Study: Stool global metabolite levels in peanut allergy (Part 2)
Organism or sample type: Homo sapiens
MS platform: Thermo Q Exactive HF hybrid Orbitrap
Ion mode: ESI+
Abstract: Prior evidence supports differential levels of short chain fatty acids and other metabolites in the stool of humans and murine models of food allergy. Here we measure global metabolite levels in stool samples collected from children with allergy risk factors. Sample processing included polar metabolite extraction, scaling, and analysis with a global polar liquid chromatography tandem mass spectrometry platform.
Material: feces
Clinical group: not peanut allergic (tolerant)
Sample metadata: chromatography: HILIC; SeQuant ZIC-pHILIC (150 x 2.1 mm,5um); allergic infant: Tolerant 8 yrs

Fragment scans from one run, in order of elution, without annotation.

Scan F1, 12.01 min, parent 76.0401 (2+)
m/e  Abundance
76.0401  100
78.1418  12
85.4076  12
78.1568  12
81.7150  11
81.6534  9
78.2126  9
58.0660  9
85.4734  9
93.7367  8

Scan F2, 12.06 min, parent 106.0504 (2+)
m/e  Abundance
60.0453  100
88.0400  16
106.0504  6

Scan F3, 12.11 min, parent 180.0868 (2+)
m/e  Abundance
162.0762  100
144.0657  55
96.0450  49
180.0865  12
97.0289  9
145.0496  9
85.0289  6
69.0342  5
134.0813  5
115.0391  4

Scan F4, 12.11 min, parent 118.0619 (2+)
m/e  Abundance
101.0602  100
55.0551  51
56.0504  37
100.0762  36
83.0498  17
59.0500  13
72.0816  12
118.0613  5
82.0658  4
76.0401  4

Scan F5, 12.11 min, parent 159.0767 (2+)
m/e  Abundance
70.0659  100
113.0713  64
159.0766  31
114.0552  14
115.0869  8
142.1228  8
118.0870  4
101.0602  4
116.0711  3
86.0608  3

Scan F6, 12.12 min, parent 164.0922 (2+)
m/e  Abundance
164.0921  100
101.0603  78
100.0762  75
146.0813  73
82.0658  37
100.0251  31
74.0246  26
55.0552  26
56.0504  26
118.0865  24

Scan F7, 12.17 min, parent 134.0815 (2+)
m/e  Abundance
74.0245  100
88.0400  71
71.0500  28
116.0347  12
134.0812  9
117.0552  4
70.0298  3

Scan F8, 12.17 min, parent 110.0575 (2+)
m/e  Abundance
63.0490  100
92.0470  13
110.0587  7

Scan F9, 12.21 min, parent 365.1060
m/e  Abundance
365.1055  100
203.0529  1
84.0815  1

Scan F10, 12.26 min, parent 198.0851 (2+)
m/e  Abundance
198.0851  100
153.0635  27
138.0527  23
181.0583  23
155.0792  12
96.2231  1
70.6921  1
184.4763  1
78.6307  1
94.8440  1

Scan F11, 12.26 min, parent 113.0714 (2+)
m/e  Abundance
70.0659  100
113.0714  22
86.0610  5

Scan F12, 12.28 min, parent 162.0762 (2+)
m/e  Abundance
96.0450  100
144.0656  57
162.0761  43
97.0290  22
85.0291  13
145.0496  11
69.0343  8
115.0392  8
127.0389  7
72.0452  6

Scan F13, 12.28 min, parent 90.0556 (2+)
m/e  Abundance
90.0555  100
72.0815  61
72.0454  56
75.2907  7
72.1877  7
77.9387  7
78.6285  7
72.2286  7
78.6036  7
75.2732  6

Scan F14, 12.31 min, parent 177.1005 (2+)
m/e  Abundance
160.0802  100
71.0693  41
70.0659  30
114.0750  23
116.0905  8
159.0765  7
113.0714  7
117.0746  4
115.0588  4

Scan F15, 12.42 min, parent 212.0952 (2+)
m/e  Abundance
212.0952  100
58.0660  6
72.0816  4
123.0112  3
88.0764  3
90.0919  3
168.0686  1
59.0499  1
70.0658  1

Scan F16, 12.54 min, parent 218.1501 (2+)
m/e  Abundance
84.0815  100
218.1503  52
129.1025  33
147.1130  25
201.1234  18
130.0864  7
200.1399  6
101.1079  5
56.0504  4

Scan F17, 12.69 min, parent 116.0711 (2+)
m/e  Abundance
70.0659  100
98.0606  94
56.0503  45
116.0711  44
55.0188  35
78.5820  6
107.8807  5
121.7830  5
121.4025  5
94.2711  5

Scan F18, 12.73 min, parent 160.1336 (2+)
m/e  Abundance
160.1333  100
72.0815  22
101.0602  20
142.0864  19
60.0817  18
71.0693  10
55.0551  9
107.8851  9
82.0613  9
114.0746  9

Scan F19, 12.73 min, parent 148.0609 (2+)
m/e  Abundance
84.0450  100
60.0452  68
106.0503  55
85.0403  42
130.0503  32
102.0554  25
102.0670  21
88.0398  18
131.0454  11
153.6405  9

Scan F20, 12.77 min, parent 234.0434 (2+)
m/e  Abundance
192.0326  100
146.0272  74
216.0981  34
100.0220  24
144.9930  15
58.9958  15
88.0399  11
172.1081  9
186.0876  5
112.0745  5

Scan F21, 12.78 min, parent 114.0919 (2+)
m/e  Abundance
114.0917  100
79.0550  8
69.0704  7
96.0813  7
72.0816  4
68.0505  2
85.2798  2
97.0651  2
107.8790  2
77.9402  2

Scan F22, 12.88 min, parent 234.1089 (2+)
m/e  Abundance
234.1082  100
216.0980  86
192.0328  55
146.0270  39
144.9935  23
172.1080  20
186.0874  15
88.0400  14
100.0220  13
112.0754  10

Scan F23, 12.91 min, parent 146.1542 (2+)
m/e  Abundance
146.1540  100
60.0816  19
69.0706  12
87.0812  2
86.4814  1
72.0818  1
82.8411  1
107.8717  1
72.6518  1
70.6919  1

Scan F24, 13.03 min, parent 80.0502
m/e  Abundance
80.0502  100
53.0395  2

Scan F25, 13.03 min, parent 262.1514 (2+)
m/e  Abundance
262.1516  100
70.0659  22
175.1190  9
60.0453  8
245.1243  7
130.0616  6
60.0565  5
227.0666  4
116.0711  4
158.0924  4

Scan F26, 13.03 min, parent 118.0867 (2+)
m/e  Abundance
72.0815  100
118.0866  33
100.0763  14
55.0552  12
101.0603  11
56.0504  5
82.0658  4
78.4391  4
81.9614  4
85.7320  4

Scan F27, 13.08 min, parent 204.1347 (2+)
m/e  Abundance
84.0815  100
204.1341  58
129.1025  52
147.1128  22
186.1236  15
130.0864  15
187.1078  15
101.1078  7
88.0400  4
141.1024  4

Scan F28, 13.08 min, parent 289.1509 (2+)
m/e  Abundance
289.1516  100
70.0659  43
174.0874  17
272.1353  8
116.0709  6
226.1172  5
175.1193  5
158.0924  3
244.1278  3
69.0343  2

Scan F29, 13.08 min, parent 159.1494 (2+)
m/e  Abundance
142.1227  100
72.0815  52
159.1490  39
70.0659  14
113.0717  8
100.0764  6
71.0500  4

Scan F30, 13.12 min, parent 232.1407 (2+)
m/e  Abundance
232.1407  100
70.0660  28
215.1144  13
116.0707  7
158.0929  7
173.0915  6
100.0511  5
60.0565  5
175.1193  4
112.0874  4
